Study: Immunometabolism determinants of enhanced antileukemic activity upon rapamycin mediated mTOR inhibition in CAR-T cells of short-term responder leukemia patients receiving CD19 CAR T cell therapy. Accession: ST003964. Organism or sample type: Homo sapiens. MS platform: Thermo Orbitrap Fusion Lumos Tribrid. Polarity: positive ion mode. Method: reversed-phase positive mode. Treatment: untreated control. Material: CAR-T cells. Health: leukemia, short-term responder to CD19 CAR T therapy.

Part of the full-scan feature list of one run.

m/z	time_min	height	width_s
423.384	16.60	5.0e5	4
1149.322	16.61	1.7e6	42
413.215	16.61	1.5e6	25
307.190	16.61	8.3e5	73
529.460	16.61	8.3e5	10
927.261	16.61	7.8e5	8
379.210	16.61	6.1e5	5
311.126	16.61	5.6e5	4
603.497	16.61	5.1e5	6
439.340	16.62	1.2e6	8
1001.282	16.62	1.1e6	28
553.299	16.62	7.5e5	5
407.242	16.62	7.3e5	9
1077.303	16.62	7.1e5	8
335.147	16.62	6.8e5	23
379.247	16.62	5.4e5	8
852.249	16.63	7.3e5	21
430.244	16.63	5.4e5	9
209.154	16.63	5.4e5	12
251.127	16.64	1.5e6	40
486.452	16.64	8.5e5	10
555.314	16.64	8.1e5	37
337.200	16.64	8.0e5	23
291.121	16.64	7.4e5	20
262.165	16.64	7.0e5	27
381.152	16.64	6.9e5	11
465.283	16.64	6.5e5	12
629.314	16.64	6.4e5	6
226.180	16.64	6.1e5	2
343.211	16.64	5.7e5	13
1076.302	16.65	1.3e6	24
491.407	16.65	9.1e5	14
215.128	16.65	6.2e5	10
388.270	16.65	5.5e5	4
313.201	16.65	5.2e5	4
181.086	16.65	4.9e5	6
511.288	16.65	4.8e5	4
441.246	16.66	1.6e6	35
525.304	16.66	9.3e5	30
1224.338	16.66	8.5e5	21
256.154	16.66	8.0e5	31
597.325	16.66	7.5e5	17
758.221	16.66	6.4e5	4
440.234	16.66	4.9e5	4
790.537	16.67	9.7e5	28
279.158	16.67	8.9e5	64
419.189	16.67	7.7e5	14
213.148	16.67	7.2e5	19
178.123	16.68	1.3e6	43
195.102	16.68	1.1e6	127
413.266	16.68	8.8e5	4
525.267	16.68	7.9e5	41
462.270	16.68	7.5e5	12
563.576	16.68	7.1e5	9
338.217	16.68	6.6e5	9
365.233	16.68	5.3e5	7
401.215	16.68	1.7e6	20
475.412	16.68	1.0e6	10
386.187	16.68	9.7e5	34
519.277	16.68	9.5e5	11
312.150	16.68	9.0e5	42
122.101	16.68	8.1e5	10
296.156	16.68	7.9e5	4
391.284	16.68	7.3e5	5
793.555	16.68	7.2e5	4
314.166	16.68	7.2e5	6
455.264	16.68	7.1e5	7
403.231	16.68	7.0e5	19
101.060	16.68	6.8e5	25
393.226	16.68	6.6e5	7
1075.304	16.69	2.1e6	20
339.179	16.69	1.3e6	49
325.126	16.69	9.3e5	36
545.257	16.69	8.5e5	8
235.133	16.69	7.1e5	17
337.126	16.69	5.1e5	3
226.952	16.70	1.9e6	15
467.262	16.70	1.7e6	38
383.168	16.70	1.5e6	39
515.246	16.70	1.4e6	28
413.178	16.70	1.3e6	25
475.214	16.70	8.2e5	24
451.268	16.70	7.0e5	11
353.194	16.71	1.9e6	40
327.142	16.71	1.8e6	26
124.076	16.71	1.6e6	104
341.195	16.71	1.4e6	137
371.316	16.71	1.4e6	7
297.169	16.71	1.2e6	109
359.168	16.71	1.1e6	25
370.192	16.71	1.0e6	21
435.420	16.71	1.0e6	14
297.243	16.71	8.6e5	11
244.154	16.71	8.6e5	58
351.141	16.71	7.3e5	14
393.373	16.71	6.1e5	7
299.185	16.71	6.1e5	4
629.351	16.71	6.0e5	4
304.212	16.71	6.0e5	4
161.133	16.71	6.0e5	4
